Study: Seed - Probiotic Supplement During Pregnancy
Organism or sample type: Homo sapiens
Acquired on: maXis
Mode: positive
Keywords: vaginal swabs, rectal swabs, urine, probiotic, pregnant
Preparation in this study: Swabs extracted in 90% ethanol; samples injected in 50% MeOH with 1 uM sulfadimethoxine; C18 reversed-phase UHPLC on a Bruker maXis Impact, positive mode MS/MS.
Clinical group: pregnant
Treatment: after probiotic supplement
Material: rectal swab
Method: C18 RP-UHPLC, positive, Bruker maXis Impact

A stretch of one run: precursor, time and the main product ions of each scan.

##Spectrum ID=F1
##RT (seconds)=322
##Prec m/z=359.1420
Product m/z	RA
147.042	100
359.143	35
149.057	20
105.030	10
148.044	7
91.052	6
191.068	5
243.095	5
237.103	3
121.097	2
137.095	2
357.207	2
192.069	2
106.034	2
197.014	2
END

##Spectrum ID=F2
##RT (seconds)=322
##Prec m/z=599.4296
Product m/z	RA
227.123	100
597.320	98
413.211	54
171.098	49
117.088	39
583.307	34
397.217	31
123.078	30
125.093	23
596.342	20
189.109	18
261.105	17
169.085	16
153.090	15
395.203	14
365.132	13
187.094	13
243.119	13
387.156	12
175.131	12
437.217	11
409.214	11
307.091	11
415.229	11
97.098	11
115.075	11
359.140	10
379.207	10
584.315	10
317.168	9
414.208	9
228.129	9
360.138	8
211.091	7
151.073	7
357.206	7
END

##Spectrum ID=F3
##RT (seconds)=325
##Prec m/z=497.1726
Product m/z	RA
497.172	100
233.075	40
381.090	32
382.093	7
234.078	5
277.066	1
157.081	1
383.094	1
305.096	1
END

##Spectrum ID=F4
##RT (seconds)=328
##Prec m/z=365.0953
Product m/z	RA
365.095	100
180.986	28
363.210	15
162.976	11
134.980	8
152.991	6
135.078	3
160.988	3
149.054	3
149.095	3
211.087	3
243.095	3
159.076	2
269.177	2
END

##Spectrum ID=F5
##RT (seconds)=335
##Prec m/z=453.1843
Product m/z	RA
453.185	100
451.269	13
161.034	8
179.050	5
337.115	4
281.054	3
391.244	2
450.245	2
123.114	2
END

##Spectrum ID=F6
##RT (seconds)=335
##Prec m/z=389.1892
Product m/z	RA
136.919	100
154.929	52
172.940	22
305.105	22
323.115	18
389.185	18
341.127	15
233.076	11
190.950	10
359.136	6
138.916	6
345.178	5
192.876	5
243.160	5
307.108	5
261.170	3
289.115	3
105.031	3
324.121	3
155.929	3
308.857	2
227.123	2
306.107	2
137.917	2
290.844	2
156.932	2
END

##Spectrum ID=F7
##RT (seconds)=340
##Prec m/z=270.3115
Product m/z	RA
270.310	100
186.219	77
158.188	11
187.223	11
121.095	6
102.126	5
END

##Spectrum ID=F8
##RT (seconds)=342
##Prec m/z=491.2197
Product m/z	RA
491.220	100
271.111	26
375.137	16
369.185	11
488.324	11
489.323	9
489.280	7
149.055	5
261.105	5
376.143	4
370.187	4
334.090	4
157.080	4
105.032	2
163.072	2
109.062	2
253.099	2
145.096	2
475.101	2
173.094	2
167.106	2
488.253	2
107.083	2
191.102	2
272.114	2
147.116	2
151.106	2
267.049	1
179.001	1
438.315	1
175.109	1
125.057	1
END

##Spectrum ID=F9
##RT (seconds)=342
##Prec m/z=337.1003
Product m/z	RA
337.100	100
105.031	11
149.057	7
160.988	6
178.998	4
106.034	2
197.008	2
180.002	2
150.059	1
215.020	1
161.992	1
249.040	1
77.036	1
182.991	1
267.050	1
268.055	1
END

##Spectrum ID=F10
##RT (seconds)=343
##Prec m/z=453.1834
Product m/z	RA
453.184	100
149.057	56
105.032	19
334.094	4
93.067	3
121.101	3
451.255	3
169.119	3
312.005	3
180.988	3
306.015	3
261.099	3
157.099	2
214.101	2
187.027	2
160.988	2
119.082	2
413.081	2
END

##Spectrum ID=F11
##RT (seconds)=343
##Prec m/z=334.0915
Product m/z	RA
149.057	100
105.031	76
160.988	42
178.998	29
197.009	18
150.060	9
249.039	6
215.019	6
106.035	6
267.050	5
161.992	4
77.037	3
180.002	3
END

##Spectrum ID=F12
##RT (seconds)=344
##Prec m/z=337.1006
Product m/z	RA
337.100	100
105.031	21
149.057	11
160.988	9
178.999	6
197.009	3
106.034	3
150.060	3
161.993	2
180.002	2
249.039	1
211.032	1
198.010	1
267.052	1
215.020	1
77.036	1
229.043	1
162.988	1
END

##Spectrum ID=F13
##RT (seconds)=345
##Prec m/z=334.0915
Product m/z	RA
149.057	100
105.031	71
160.988	40
178.998	27
197.009	17
150.060	10
215.019	7
106.034	6
249.040	5
267.051	4
161.991	4
77.037	3
180.002	2
327.049	2
END

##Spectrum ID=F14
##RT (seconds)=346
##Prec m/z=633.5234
Product m/z	RA
149.057	100
281.243	11
150.060	10
263.233	6
245.223	5
299.254	4
105.031	3
315.118	3
282.246	2
END

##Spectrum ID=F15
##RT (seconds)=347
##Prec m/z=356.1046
Product m/z	RA
149.057	100
105.031	41
160.987	11
197.009	7
178.996	6
77.038	4
150.061	3
249.040	3
267.046	3
293.064	2
337.200	2
133.098	2
215.017	2
END

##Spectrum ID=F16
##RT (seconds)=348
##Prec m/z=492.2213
Product m/z	RA
334.092	100
149.056	95
105.031	69
475.100	51
371.078	24
160.988	22
150.060	16
178.998	14
476.104	14
335.094	13
267.050	13
249.041	12
197.008	11
106.034	7
372.081	6
389.083	6
273.073	4
489.268	4
353.065	4
215.020	4
346.065	4
345.064	3
93.068	3
285.060	3
490.290	3
327.052	3
164.983	3
281.071	3
479.092	3
268.059	3
161.991	3
475.031	2
489.322	2
337.098	2
338.110	2
286.065	2
END

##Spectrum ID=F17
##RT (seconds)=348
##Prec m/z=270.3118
Product m/z	RA
270.312	100
186.219	32
187.221	4
184.203	3
102.126	3
100.109	1
85.099	1
END

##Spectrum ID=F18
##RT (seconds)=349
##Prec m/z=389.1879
Product m/z	RA
233.075	100
389.188	89
227.124	18
201.144	16
234.079	15
125.093	12
171.099	11
97.100	10
178.996	8
245.134	8
149.056	6
127.109	5
371.237	5
109.098	4
160.990	4
83.083	4
105.032	4
202.148	4
136.921	3
81.068	3
228.128	3
126.097	2
153.088	2
189.105	2
121.100	2
387.172	2
387.246	2
254.247	2
107.081	2
END

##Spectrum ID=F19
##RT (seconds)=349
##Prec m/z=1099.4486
Product m/z	RA
1099.448	100
1039.429	16
1040.433	8
979.405	6
1041.433	3
980.412	3
919.391	1
477.257	1
859.368	1
417.246	1
337.103	1
1042.442	1
799.341	1
1039.297	1
981.404	1
183.114	1
920.397	1
537.282	1
739.325	1
478.275	1
END

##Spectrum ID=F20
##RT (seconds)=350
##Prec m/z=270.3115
Product m/z	RA
270.311	100
186.218	32
187.222	4
102.125	3
184.202	3
149.057	3
105.031	3
160.988	1
178.997	1
119.082	1
81.069	1
85.101	1
95.083	1
END

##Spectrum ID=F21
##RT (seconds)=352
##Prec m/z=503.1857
Product m/z	RA
149.057	100
105.031	14
150.060	10
193.083	4
99.042	3
337.124	2
END

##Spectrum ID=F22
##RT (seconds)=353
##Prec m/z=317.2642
Product m/z	RA
149.057	100
105.031	44
150.060	12
95.083	8
109.099	7
81.068	6
106.034	4
119.083	4
155.140	3
133.098	3
97.098	3
121.099	3
123.114	3
83.082	3
107.083	2
141.125	2
93.067	2
147.114	2
END

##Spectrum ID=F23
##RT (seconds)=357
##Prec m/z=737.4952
Product m/z	RA
737.494	100
735.477	8
734.312	4
735.418	2
674.295	2
735.327	2
326.264	2
337.099	1
554.240	1
419.234	1
421.150	1
614.272	1
423.260	1
423.225	1
734.415	1
265.254	1
734.456	1
421.251	1
675.300	1
427.230	1
133.083	1
327.265	1
166.088	1
422.162	1
434.208	1
338.101	1
177.106	1
681.318	1
734.237	1
357.141	1
END

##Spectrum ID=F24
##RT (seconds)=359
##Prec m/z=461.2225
Product m/z	RA
461.223	100
459.325	64
259.031	35
405.160	26
315.091	26
179.063	22
233.072	17
387.142	13
359.161	12
458.319	12
333.102	12
145.098	10
389.163	10
459.221	10
253.138	8
175.009	8
147.114	7
159.014	7
269.190	7
316.095	7
442.329	6
289.114	6
175.145	6
163.078	5
177.025	5
251.120	5
113.056	5
227.059	5
END

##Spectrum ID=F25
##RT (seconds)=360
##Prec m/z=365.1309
Product m/z	RA
365.131	100
213.040	31
249.056	13
156.977	12
305.124	10
231.050	10
131.082	9
331.064	7
307.129	7
215.049	6
138.970	6
121.100	6
147.013	6
147.114	5
174.991	5
END

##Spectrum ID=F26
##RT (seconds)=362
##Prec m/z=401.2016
Product m/z	RA
401.201	100
345.140	44
296.290	12
149.057	9
289.077	9
271.065	8
160.988	7
178.998	6
346.143	6
312.186	5
311.185	4
195.062	4
357.144	4
163.070	3
115.957	3
380.307	3
399.305	3
381.303	3
139.107	3
84.958	3
215.012	3
END

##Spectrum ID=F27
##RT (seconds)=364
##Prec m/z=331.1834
Product m/z	RA
163.073	100
149.057	90
119.047	66
105.032	30
331.185	12
120.050	12
91.052	12
164.076	11
150.059	9
106.036	7
149.011	5
END

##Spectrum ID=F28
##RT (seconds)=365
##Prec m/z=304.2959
Product m/z	RA
212.234	100
91.052	94
304.295	80
213.239	10
92.056	9
149.056	5
105.031	3
END

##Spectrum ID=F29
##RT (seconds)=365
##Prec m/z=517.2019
Product m/z	RA
149.057	100
105.031	11
150.060	10
193.082	6
113.057	3
END

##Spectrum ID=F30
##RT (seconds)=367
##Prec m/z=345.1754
Product m/z	RA
345.175	100
289.113	47
233.051	14
215.040	10
290.116	6
105.031	4
163.072	4
158.980	2
234.053	1
END
